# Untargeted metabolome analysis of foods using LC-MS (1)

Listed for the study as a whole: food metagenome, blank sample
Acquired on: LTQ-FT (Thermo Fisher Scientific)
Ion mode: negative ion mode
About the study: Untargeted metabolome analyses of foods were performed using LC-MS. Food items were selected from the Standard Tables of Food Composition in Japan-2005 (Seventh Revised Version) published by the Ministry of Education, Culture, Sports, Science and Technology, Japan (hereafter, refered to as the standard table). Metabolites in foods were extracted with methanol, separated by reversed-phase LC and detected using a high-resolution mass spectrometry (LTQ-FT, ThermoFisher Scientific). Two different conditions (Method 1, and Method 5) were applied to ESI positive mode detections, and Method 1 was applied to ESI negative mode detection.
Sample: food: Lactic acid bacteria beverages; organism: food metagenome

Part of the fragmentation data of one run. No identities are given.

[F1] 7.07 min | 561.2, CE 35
371.0 17%
412.1 10%
445.9 7%
472.7 10%
487.7 10%
489.2 8%
515.0 23%
515.9 7%
517.6 6%
538.4 100%
543.1 8%
552.1 7%

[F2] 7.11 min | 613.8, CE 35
395.9 18%
467.6 37%
481.6 18%
525.9 64%
527.7 28%
551.7 14%
567.0 17%
568.4 29%
570.0 83%
582.0 15%
584.2 100%
586.0 8%

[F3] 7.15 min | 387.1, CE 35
341.2 100%

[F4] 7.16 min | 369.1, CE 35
281.7 2%
307.3 4%
323.2 100%
324.9 3%
340.9 3%
351.0 6%

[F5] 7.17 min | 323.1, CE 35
100.9 6%
105.0 7%
113.2 30%
119.0 7%
129.3 6%
142.9 19%
160.9 82%
167.4 7%
203.1 24%
205.1 7%
211.2 9%
215.0 8%
227.0 9%
233.0 9%
234.9 11%
239.3 16%
244.6 19%
245.4 11%
251.0 42%
263.1 19%
277.0 100%
277.9 8%
279.0 34%
282.1 14%
292.9 6%
305.1 69%
308.1 28%
314.2 35%

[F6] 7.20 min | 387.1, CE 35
341.2 100%

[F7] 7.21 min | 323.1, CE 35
96.9 6%
109.0 10%
113.0 28%
118.8 12%
128.9 9%
143.1 16%
161.0 54%
173.0 8%
176.9 8%
201.0 7%
211.1 21%
215.1 12%
232.9 37%
233.8 7%
245.2 37%
249.0 7%
251.8 7%
261.1 15%
263.2 13%
275.7 22%
277.3 100%
279.0 47%
292.9 10%
305.0 84%
307.8 7%
313.9 6%

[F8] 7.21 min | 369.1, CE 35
168.9 2%
294.9 2%
308.9 2%
323.2 100%
324.7 4%
341.3 8%
359.3 2%

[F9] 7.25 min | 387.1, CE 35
341.1 100%

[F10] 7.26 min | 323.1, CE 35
99.2 5%
106.9 5%
110.8 5%
112.8 24%
118.7 4%
135.2 3%
143.0 8%
151.0 6%
158.7 14%
161.1 68%
173.1 5%
178.7 4%
179.3 10%
185.0 13%
202.8 5%
209.0 24%
233.1 14%
235.1 10%
236.7 10%
250.9 4%
263.3 9%
277.1 100%
278.4 5%
279.1 24%
295.1 13%
305.1 45%

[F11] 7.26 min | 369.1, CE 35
295.2 2%
323.2 100%
351.0 5%

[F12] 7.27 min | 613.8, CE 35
523.2 35%
523.8 62%
525.2 18%
525.9 61%
541.6 29%
542.9 13%
560.3 34%
567.7 55%
568.4 32%
569.7 9%
577.9 97%
590.4 23%
591.4 55%
594.0 15%
595.9 100%
604.4 73%
605.2 93%
606.1 35%

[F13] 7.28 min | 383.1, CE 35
161.0 2%
263.2 10%
295.9 5%
309.0 2%
320.9 7%
323.1 33%
337.0 13%
339.4 5%
341.3 100%
353.4 3%
355.1 3%
365.1 9%
366.0 3%
375.0 9%

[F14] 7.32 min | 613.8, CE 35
468.1 14%
481.3 36%
524.9 27%
525.7 54%
529.9 16%
545.8 10%
559.7 100%
567.9 82%
568.5 13%
570.5 44%
577.6 15%
581.9 44%
590.8 88%
595.8 52%

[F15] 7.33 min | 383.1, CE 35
179.0 3%
263.2 3%
279.1 2%
294.3 3%
296.1 2%
309.1 2%
321.3 2%
323.1 36%
327.0 3%
328.8 5%
337.0 6%
338.5 2%
341.2 100%
364.4 4%
373.3 10%

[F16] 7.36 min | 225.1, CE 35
165.1 4%
167.0 3%
179.0 100%
180.7 8%
197.0 2%
204.8 4%
207.0 15%
207.9 6%

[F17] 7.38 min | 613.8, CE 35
182.9 6%
393.9 13%
466.9 6%
511.6 38%
525.8 33%
537.7 22%
549.6 8%
556.0 2%
561.5 26%
567.9 56%
568.5 20%
569.8 15%
575.8 8%
579.5 4%
583.8 3%
590.5 100%
594.9 10%
595.9 18%
605.3 5%

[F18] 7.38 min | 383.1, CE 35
113.1 4%
284.1 5%
296.0 5%
323.1 52%
337.0 14%
338.0 8%
339.4 12%
340.2 3%
341.1 100%
365.0 9%

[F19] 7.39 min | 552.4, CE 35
321.2 14%
343.9 8%
406.5 36%
407.1 20%
434.6 15%
440.7 13%
461.9 11%
464.0 25%
479.2 36%
480.7 14%
485.1 19%
503.7 50%
505.8 14%
507.0 100%
508.2 18%
508.9 59%
516.2 42%
519.8 11%
522.8 44%
529.0 72%
529.8 44%
530.9 36%
533.9 67%
543.0 31%

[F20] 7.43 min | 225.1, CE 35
96.9 2%
139.2 2%
179.1 100%
181.2 10%
183.0 2%
195.0 5%
205.0 5%
207.0 24%
209.2 2%

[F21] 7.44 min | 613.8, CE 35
425.7 16%
465.3 22%
525.9 24%
542.6 38%
568.9 43%
581.4 41%
584.9 49%
590.4 100%
595.5 38%
596.3 19%

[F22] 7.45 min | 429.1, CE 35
341.0 13%
382.5 14%
383.1 100%
385.3 3%
386.1 3%
410.8 8%

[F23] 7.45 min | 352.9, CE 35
191.0 3%
202.9 3%
218.9 7%
235.0 5%
262.9 100%
264.9 23%
280.8 3%
306.1 4%
307.1 13%
309.0 20%
325.0 3%
333.0 4%
334.8 8%

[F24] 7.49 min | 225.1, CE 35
109.2 3%
177.2 2%
179.0 100%
181.0 18%
194.9 4%
205.1 15%
206.9 16%

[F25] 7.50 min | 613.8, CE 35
507.5 22%
511.2 22%
525.9 39%
545.9 17%
553.7 24%
558.0 30%
566.0 18%
567.9 60%
569.9 99%
590.4 100%
595.7 86%
605.1 21%

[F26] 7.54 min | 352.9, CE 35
147.1 2%
190.9 6%
217.2 3%
218.9 11%
257.2 2%
262.9 100%
264.9 10%
281.0 4%
306.2 10%
307.1 3%
308.8 24%
335.0 3%
343.4 3%

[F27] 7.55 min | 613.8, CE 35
468.0 13%
495.5 19%
524.7 21%
525.7 30%
538.1 67%
541.9 13%
555.7 27%
560.0 14%
565.6 13%
567.7 72%
569.9 24%
570.9 7%
575.0 100%
579.7 16%
581.9 35%
582.8 19%
584.9 14%
585.7 16%
591.2 90%
594.8 9%
596.4 13%
599.3 89%

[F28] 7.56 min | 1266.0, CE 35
1106.0 100%

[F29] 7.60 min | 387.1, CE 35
341.2 100%

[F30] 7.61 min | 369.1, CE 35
161.2 2%
297.0 3%
323.1 100%
325.2 4%
325.9 3%
341.2 3%
351.1 6%

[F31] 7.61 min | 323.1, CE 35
94.7 5%
98.8 4%
101.0 7%
113.0 17%
125.0 12%
130.9 12%
143.0 14%
155.1 5%
161.0 69%
167.1 4%
179.0 9%
202.9 9%
215.3 9%
219.3 5%
226.8 5%
233.1 25%
234.0 5%
235.0 10%
237.2 5%
245.1 7%
250.8 12%
262.2 13%
263.2 13%
277.0 100%
278.9 8%
293.2 14%
305.1 30%
308.0 5%

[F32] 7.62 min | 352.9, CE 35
146.8 6%
218.8 8%
262.8 100%
264.9 17%
277.1 2%
290.7 3%
307.0 24%
308.4 20%
309.2 2%
330.5 3%
336.2 4%

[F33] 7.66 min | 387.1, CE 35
341.2 100%

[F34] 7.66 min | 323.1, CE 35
110.0 4%
113.1 19%
114.8 7%
125.0 9%
130.9 8%
143.1 9%
153.0 4%
161.0 17%
179.2 3%
195.0 3%
215.1 7%
231.3 5%
233.0 44%
234.9 3%
250.9 8%
252.0 4%
270.0 7%
274.9 5%
277.1 25%
278.8 12%
279.5 3%
305.1 100%
305.9 7%

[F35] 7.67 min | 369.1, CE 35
233.0 2%
309.1 3%
323.1 100%
325.3 2%
326.2 4%
341.1 2%
350.9 7%

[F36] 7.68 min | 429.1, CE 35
254.2 3%
339.8 3%
341.2 8%
349.9 3%
357.2 8%
373.6 2%
383.2 100%
384.7 8%
385.7 15%
392.9 12%
398.5 10%
409.4 8%
410.9 4%

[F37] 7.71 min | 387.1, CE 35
341.1 100%

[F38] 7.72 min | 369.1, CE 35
241.9 3%
294.9 2%
310.7 2%
323.2 100%
325.3 10%
351.1 10%

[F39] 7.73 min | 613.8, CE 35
291.7 16%
454.7 25%
470.6 9%
523.9 13%
525.8 14%
527.9 8%
530.2 8%
551.0 9%
561.5 34%
568.0 26%
583.1 31%
590.4 100%
604.3 25%

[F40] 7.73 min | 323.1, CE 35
99.3 11%
101.0 5%
113.1 29%
128.9 13%
131.1 13%
143.0 7%
148.9 4%
159.1 5%
160.8 19%
169.0 10%
173.0 5%
179.0 16%
202.8 5%
206.9 14%
211.2 9%
215.2 30%
232.8 40%
235.2 30%
251.0 21%
255.0 20%
263.3 6%
277.0 19%
279.5 32%
281.1 23%
292.9 32%
305.0 100%
305.7 11%
308.0 18%

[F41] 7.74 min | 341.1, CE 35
112.9 9%
117.9 10%
131.2 9%
144.0 28%
179.0 100%
179.8 14%
210.4 8%
249.9 18%
281.0 17%
296.2 22%
298.1 19%
298.9 66%
323.8 78%
327.9 10%
332.9 12%

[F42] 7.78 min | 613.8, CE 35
274.0 11%
466.8 11%
525.2 49%
526.0 100%
529.9 9%
541.3 9%
554.4 39%
556.4 48%
566.6 60%
567.3 31%
568.0 27%
569.1 12%
569.7 60%
581.8 22%
584.0 13%
590.9 11%
605.0 36%

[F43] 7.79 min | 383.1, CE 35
323.2 42%
341.3 100%

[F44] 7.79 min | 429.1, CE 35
284.6 2%
324.9 4%
339.1 3%
341.1 8%
354.8 3%
383.1 100%
384.4 3%
385.1 3%
385.9 4%
406.3 6%
411.2 3%
415.1 5%

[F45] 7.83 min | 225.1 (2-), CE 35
137.1 3%
151.1 3%
162.9 5%
179.0 100%
181.0 16%
183.1 11%
195.4 2%
197.0 4%
202.9 2%
205.1 13%
207.1 18%

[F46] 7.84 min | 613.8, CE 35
343.4 8%
392.0 15%
513.9 5%
523.1 9%
525.0 51%
525.9 100%
542.6 18%
560.7 62%
566.9 12%
569.8 28%
574.9 22%
595.7 31%
598.8 20%
604.2 17%

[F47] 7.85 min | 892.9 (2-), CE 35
652.8 14%
674.1 21%
682.9 9%
713.0 100%
729.6 8%
748.9 2%
759.0 5%
772.8 5%
802.2 13%
802.9 44%
847.0 2%
958.5 8%

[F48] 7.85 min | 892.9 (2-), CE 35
646.8 14%
652.9 7%
674.3 7%
677.5 3%
683.0 39%
686.1 13%
695.0 4%
697.8 2%
704.1 45%
704.8 3%
712.9 62%
718.9 3%
733.9 10%
757.8 20%
787.9 3%
788.6 2%
794.0 31%
802.9 100%
803.6 11%
818.4 7%
829.9 3%
848.0 32%
863.0 6%
1282.8 8%
1346.3 2%
1751.2 4%
1771.9 3%

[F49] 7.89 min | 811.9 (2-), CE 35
676.9 36%
713.0 11%
723.9 24%
752.0 21%
757.0 6%
757.9 36%
767.0 100%
1282.7 18%
1516.6 2%

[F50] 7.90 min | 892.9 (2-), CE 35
668.0 3%
673.9 5%
683.0 100%
694.8 11%
703.7 5%
709.9 18%
712.9 14%
728.2 18%
757.9 10%
773.0 6%
779.0 10%
794.0 3%
802.6 60%
826.9 6%
839.0 35%
848.0 18%
869.6 43%
874.4 7%
882.6 8%
890.4 4%
1282.7 8%
1643.7 6%

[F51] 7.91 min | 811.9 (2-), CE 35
641.2 5%
646.9 16%
659.0 4%
661.9 11%
667.9 22%
676.9 69%
677.6 8%
682.9 12%
684.0 5%
691.8 8%
692.5 5%
698.0 4%
703.9 9%
706.9 2%
712.9 21%
721.7 31%
731.2 3%
737.3 2%
751.8 16%
757.8 4%
760.4 3%
765.5 2%
767.0 100%
782.1 13%
787.9 4%
794.1 5%
